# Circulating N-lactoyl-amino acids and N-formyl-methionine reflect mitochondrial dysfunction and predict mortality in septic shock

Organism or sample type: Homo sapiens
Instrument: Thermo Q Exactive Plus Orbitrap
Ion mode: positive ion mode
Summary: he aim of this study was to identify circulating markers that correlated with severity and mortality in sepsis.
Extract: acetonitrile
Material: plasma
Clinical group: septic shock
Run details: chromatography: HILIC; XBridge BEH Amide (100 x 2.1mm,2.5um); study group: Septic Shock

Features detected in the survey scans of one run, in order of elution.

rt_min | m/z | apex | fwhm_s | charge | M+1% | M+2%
5.56 | 256.300 | 1.2e5 | 31 | - | - | -
5.56 | 338.851 | 7.9e4 | 12 | - | - | -
5.58 | 114.066 | 7.6e5 | 12 | - | - | -
5.58 | 155.041 | 4.2e5 | 6 | - | - | -
5.58 | 154.059 | 2.8e5 | 5 | - | - | -
5.58 | 407.901 | 2.4e5 | 5 | - | - | -
5.58 | 445.857 | 1.5e5 | 6 | - | - | -
5.58 | 286.957 | 1.4e5 | 13 | - | - | -
5.58 | 227.949 | 1.3e5 | 7 | - | - | -
5.58 | 125.071 | 9.3e4 | 5 | - | - | -
5.60 | 203.139 | 1.4e6 | 6 | - | - | -
5.60 | 207.145 | 1.4e6 | 3 | - | - | -
5.60 | 301.971 | 1.7e5 | 6 | - | - | -
5.60 | 99.055 | 1.1e5 | 7 | - | - | -
5.62 | 314.787 | 8.2e5 | 6 | - | - | -
5.62 | 232.842 | 8.2e5 | 7 | - | - | -
5.62 | 276.832 | 6.9e5 | 8 | - | - | -
5.62 | 118.061 | 6.2e5 | 6 | - | - | -
5.62 | 376.788 | 5.8e5 | 6 | - | - | -
5.62 | 208.118 | 5.1e5 | 7 | - | - | -
5.62 | 124.087 | 4.7e5 | 10 | - | - | -
5.62 | 234.840 | 2.8e5 | 6 | - | - | -
5.62 | 414.743 | 2.7e5 | 5 | - | - | -
5.62 | 316.785 | 2.7e5 | 6 | - | - | -
5.62 | 351.069 | 2.6e5 | 9 | - | - | -
5.62 | 278.830 | 2.5e5 | 6 | - | - | -
5.62 | 476.743 | 1.9e5 | 5 | - | - | -
5.62 | 378.786 | 1.6e5 | 5 | - | - | -
5.62 | 370.753 | 1.2e5 | 5 | - | - | -
5.62 | 194.118 | 1.2e5 | 6 | - | - | -
5.62 | 338.832 | 1.1e5 | 6 | - | - | -
5.64 | 246.237 | 1.4e6 | 5 | - | - | -
5.64 | 175.108 | 1.1e6 | 5 | - | - | -
5.64 | 74.060 | 7.3e5 | 4 | - | - | -
5.64 | 77.079 | 6.7e5 | 5 | - | - | -
5.64 | 298.045 | 5.7e5 | 5 | - | - | -
5.64 | 178.951 | 4.9e5 | 5 | - | - | -
5.64 | 118.086 | 4.4e5 | 6 | - | - | -
5.64 | 288.075 | 3.7e5 | 5 | - | - | -
5.64 | 307.102 | 3.6e5 | 6 | - | - | -
5.64 | 142.993 | 3.4e5 | 7 | - | - | -
5.64 | 213.063 | 3.2e5 | 5 | - | - | -
5.64 | 144.102 | 3.2e5 | 9 | - | - | -
5.64 | 241.155 | 1.8e5 | 7 | - | - | -
5.64 | 176.128 | 1.2e5 | 5 | - | - | -
5.66 | 361.173 | 1.4e6 | 5 | - | - | -
5.66 | 172.166 | 1.0e6 | 6 | - | - | -
5.66 | 379.286 | 4.9e5 | 5 | - | - | -
5.66 | 100.112 | 1.3e5 | 5 | - | - | -
5.68 | 317.056 | 1.4e6 | 5 | - | - | -
5.68 | 220.941 | 8.1e5 | 6 | - | - | -
5.68 | 192.014 | 8.0e5 | 7 | - | - | -
5.70 | 354.256 | 1.5e6 | 3 | - | - | -
5.70 | 246.033 | 1.4e6 | 5 | - | - | -
5.70 | 291.127 | 1.1e6 | 6 | - | - | -
5.70 | 83.060 | 7.2e5 | 5 | - | - | -
5.70 | 122.964 | 5.8e5 | 6 | - | - | -
5.70 | 464.952 | 4.6e5 | 6 | - | - | -
5.72 | 255.033 | 1.4e6 | 3 | - | - | -
5.72 | 134.019 | 1.3e6 | 7 | - | - | -
5.72 | 430.104 | 1.1e6 | 10 | - | - | -
5.72 | 694.987 | 8.3e5 | 9 | - | - | -
5.72 | 258.044 | 7.0e5 | 6 | - | - | -
5.72 | 710.961 | 6.2e5 | 9 | - | - | -
5.72 | 492.042 | 5.8e5 | 8 | - | - | -
5.72 | 285.178 | 5.5e5 | 6 | - | - | -
5.72 | 616.977 | 5.2e5 | 9 | - | - | -
5.72 | 776.990 | 4.9e5 | 8 | - | - | -
5.72 | 587.957 | 4.4e5 | 10 | - | - | -
5.72 | 104.985 | 4.1e5 | 16 | - | - | -
5.72 | 450.976 | 4.0e5 | 6 | - | - | -
5.72 | 858.991 | 3.8e5 | 8 | - | - | -
5.72 | 219.032 | 3.7e5 | 5 | - | - | -
5.72 | 147.003 | 3.7e5 | 8 | - | - | -
5.72 | 505.955 | 3.1e5 | 7 | - | - | -
5.72 | 156.042 | 1.9e5 | 9 | - | - | -
5.74 | 257.143 | 1.1e6 | 5 | - | - | -
5.74 | 104.987 | 1.1e6 | 10 | - | - | -
5.74 | 104.987 | 7.9e5 | 10 | - | - | -
5.74 | 534.975 | 7.4e5 | 7 | - | - | -
5.74 | 575.976 | 6.8e5 | 10 | - | - | -
5.74 | 698.980 | 5.6e5 | 8 | - | - | -
5.74 | 657.979 | 4.9e5 | 9 | - | - | -
5.74 | 340.047 | 4.7e5 | 7 | - | - | -
5.74 | 792.965 | 3.4e5 | 9 | - | - | -
5.74 | 294.235 | 3.3e5 | 5 | - | - | -
5.74 | 763.943 | 2.8e5 | 7 | - | - | -
5.76 | 694.024 | 1.4e6 | 6 | 1 | 29 | 70
5.76 | 241.998 | 1.2e6 | 6 | - | - | -
5.76 | 244.006 | 1.1e6 | 6 | - | - | -
5.76 | 309.977 | 1.1e6 | 6 | - | - | -
5.76 | 203.175 | 9.6e5 | 7 | - | - | -
5.76 | 84.081 | 9.1e5 | 9 | - | - | -
5.76 | 635.982 | 8.9e5 | 6 | - | - | -
5.76 | 776.027 | 8.4e5 | 5 | - | - | -
5.76 | 225.157 | 7.1e5 | 6 | - | - | -
5.76 | 78.046 | 7.1e5 | 6 | - | - | -
5.76 | 616.496 | 6.6e5 | 6 | - | - | -
5.76 | 657.498 | 6.1e5 | 5 | - | - | -
5.76 | 76.039 | 5.6e5 | 7 | - | - | -
5.76 | 628.477 | 5.5e5 | 5 | - | - | -
5.76 | 799.988 | 4.9e5 | 6 | - | - | -
5.76 | 288.079 | 4.9e5 | 8 | - | - | -
5.76 | 710.480 | 3.2e5 | 6 | - | - | -
5.76 | 370.083 | 2.9e5 | 6 | - | - | -
5.77 | 307.971 | 1.4e6 | 6 | - | - | -
5.77 | 553.979 | 1.2e6 | 6 | - | - | -
5.77 | 575.494 | 1.1e6 | 5 | 1 | 61 | -
5.77 | 389.973 | 1.0e6 | 6 | - | - | -
5.77 | 778.033 | 1.0e6 | 5 | - | - | -
5.77 | 555.986 | 9.7e5 | 6 | - | - | -
5.77 | 391.980 | 9.1e5 | 6 | - | - | -
5.77 | 471.976 | 8.7e5 | 7 | - | - | -
5.77 | 717.985 | 8.7e5 | 5 | - | - | -
5.77 | 534.494 | 8.2e5 | 6 | - | - | -
5.77 | 473.983 | 8.1e5 | 6 | - | - | -
5.77 | 165.100 | 6.7e5 | 7 | - | - | -
5.77 | 860.037 | 5.5e5 | 7 | - | - | -
5.77 | 587.475 | 5.2e5 | 8 | - | - | -
5.77 | 546.474 | 5.1e5 | 6 | - | - | -
5.77 | 186.909 | 4.3e5 | 20 | - | - | -
5.77 | 739.500 | 4.3e5 | 5 | - | - | -
5.77 | 698.499 | 4.2e5 | 5 | - | - | -
5.77 | 350.972 | 4.0e5 | 16 | - | - | -
5.77 | 670.482 | 3.3e5 | 5 | - | - | -
5.77 | 494.495 | 2.9e5 | 5 | - | - | -
5.77 | 354.009 | 2.9e5 | 33 | - | - | -
5.77 | 159.996 | 2.7e5 | 5 | - | - | -
5.79 | 732.498 | 1.2e6 | 11 | - | - | -
5.79 | 228.022 | 9.7e5 | 34 | - | - | -
5.79 | 500.992 | 9.5e5 | 20 | - | - | -
5.79 | 268.975 | 9.3e5 | 33 | - | - | -
5.79 | 978.004 | 6.6e5 | 8 | - | - | -
5.79 | 84.556 | 6.0e5 | 6 | - | - | -
5.79 | 514.967 | 5.6e5 | 11 | - | - | -
5.79 | 186.981 | 5.2e5 | 18 | - | - | -
5.79 | 638.513 | 4.0e5 | 10 | - | - | -
5.79 | 93.667 | 3.7e5 | 6 | - | - | -
5.79 | 597.512 | 3.0e5 | 8 | - | - | -
5.79 | 452.085 | 2.7e5 | 7 | - | - | -
5.79 | 206.076 | 2.7e5 | 8 | - | - | -
5.81 | 638.012 | 1.3e6 | 11 | - | - | -
5.81 | 681.017 | 1.2e6 | 20 | - | - | -
5.81 | 744.478 | 1.0e6 | 9 | - | - | -
5.81 | 336.986 | 8.3e5 | 36 | - | - | -
5.81 | 609.993 | 7.6e5 | 13 | - | - | -
5.81 | 720.517 | 6.0e5 | 13 | 2 | 59 | -
5.81 | 269.026 | 5.2e5 | 32 | - | - | -
5.81 | 78.107 | 5.1e5 | 11 | - | - | -
5.81 | 966.023 | 4.7e5 | 8 | - | - | -
5.81 | 244.954 | 4.3e5 | 23 | - | - | -
5.83 | 691.495 | 1.5e6 | 16 | - | - | -
5.83 | 568.992 | 1.2e6 | 10 | - | - | -
5.83 | 896.002 | 1.2e6 | 11 | 2 | 60 | -
5.83 | 418.989 | 9.7e5 | 36 | - | - | -
5.83 | 826.481 | 9.5e5 | 21 | 2 | 54 | -
5.83 | 814.500 | 8.9e5 | 9 | - | - | -
5.83 | 884.022 | 8.4e5 | 10 | 2 | 66 | -
5.83 | 172.980 | 7.7e5 | 36 | - | - | -
5.83 | 761.518 | 7.5e5 | 9 | - | - | -
5.83 | 802.519 | 5.6e5 | 20 | 2 | 49 | -
5.83 | 843.520 | 5.5e5 | 9 | - | - | -
5.83 | 989.985 | 5.4e5 | 9 | - | - | -
5.83 | 732.998 | 5.0e5 | 14 | - | - | -
5.83 | 744.978 | 3.7e5 | 21 | - | - | -
5.83 | 514.976 | 3.2e5 | 7 | - | - | -
5.83 | 87.749 | 3.1e5 | 33 | - | - | -
5.83 | 633.955 | 2.8e5 | 9 | - | - | -
5.85 | 365.105 | 1.5e6 | 5 | - | - | -
5.85 | 802.021 | 1.2e6 | 11 | 1 | 23 | -
5.85 | 773.499 | 1.0e6 | 13 | - | - | -
5.85 | 87.977 | 9.9e5 | 32 | - | - | -
5.85 | 937.004 | 8.8e5 | 11 | - | - | -
5.85 | 867.482 | 8.8e5 | 7 | - | - | -
5.85 | 90.977 | 8.7e5 | 36 | - | - | -
5.85 | 333.139 | 8.1e5 | 5 | - | - | -
5.85 | 433.035 | 7.6e5 | 33 | - | - | -
5.85 | 855.502 | 7.5e5 | 8 | 2 | 59 | -
5.85 | 949.485 | 7.0e5 | 9 | - | - | -
5.85 | 515.047 | 6.1e5 | 33 | - | - | -
5.85 | 679.515 | 6.0e5 | 11 | - | - | -
5.85 | 704.980 | 5.5e5 | 8 | - | - | -
5.85 | 582.995 | 5.4e5 | 18 | - | - | -
5.85 | 498.970 | 5.3e5 | 5 | - | - | -
5.85 | 937.503 | 4.4e5 | 9 | - | - | -
5.85 | 556.008 | 3.9e5 | 11 | - | - | -
5.85 | 93.667 | 3.5e5 | 10 | - | - | -
5.85 | 715.957 | 3.0e5 | 11 | - | - | -
5.85 | 920.965 | 2.9e5 | 9 | - | - | -
5.85 | 474.000 | 2.7e5 | 31 | - | - | -
5.87 | 104.980 | 5.3e5 | 11 | - | - | -
5.87 | 105.042 | 2.8e5 | 13 | - | - | -
5.87 | 123.003 | 2.0e5 | 7 | - | - | -
5.87 | 105.065 | 1.9e5 | 10 | - | - | -
5.87 | 72.220 | 1.9e5 | 5 | - | - | -
5.89 | 622.996 | 1.1e6 | 5 | - | - | -
5.89 | 459.030 | 8.9e5 | 5 | - | - | -
5.89 | 105.028 | 8.9e5 | 30 | - | - | -
5.89 | 775.019 | 7.7e5 | 3 | - | - | -
5.89 | 105.003 | 7.6e5 | 5 | - | - | -
